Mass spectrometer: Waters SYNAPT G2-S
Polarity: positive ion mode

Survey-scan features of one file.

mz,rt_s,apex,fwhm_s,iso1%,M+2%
740.477,455,2.5e2,3,-,-
281.104,456,3.3e2,10,-,-
285.136,456,2.7e2,4,-,-
191.943,456,2.9e2,16,-,-
199.183,456,2.3e2,3,-,-
230.893,457,3.9e2,3,-,-
275.174,457,3.3e2,2,-,-
100.112,458,2.9e2,3,-,-
112.957,458,2.6e2,8,-,-
213.113,458,3.3e2,3,-,-
140.070,458,2.3e2,4,-,-
366.146,458,2.7e2,5,-,-
199.098,458,2.4e2,1,-,-
392.755,459,3.4e2,2,58,-
289.166,459,2.9e2,9,-,-
257.197,459,2.3e2,3,-,-
287.129,459,2.8e2,4,-,-
179.066,459,4.4e2,3,-,-
102.013,460,2.8e2,3,-,-
251.189,460,2.9e2,7,-,-
414.767,460,2.7e2,1,-,-
103.956,461,2.7e2,18,-,-
657.248,461,2.4e2,3,-,-
414.765,462,6.1e2,2,-,-
235.049,462,2.7e2,4,-,-
137.966,462,2.6e2,4,-,-
163.040,463,2.8e2,9,-,-
127.076,463,2.7e2,6,-,-
285.136,463,4.4e2,4,-,-
301.062,463,3.2e2,5,-,-
241.100,463,3.0e2,2,-,-
227.129,463,2.9e2,11,-,-
83.050,463,2.9e2,8,-,-
241.097,464,2.4e2,6,-,-
197.130,464,2.6e2,2,-,-
141.960,464,3.5e2,6,-,-
149.026,464,2.4e2,4,-,-
275.175,464,3.3e2,3,-,-
101.060,465,3.4e2,6,-,-
174.086,465,6.1e2,5,-,-
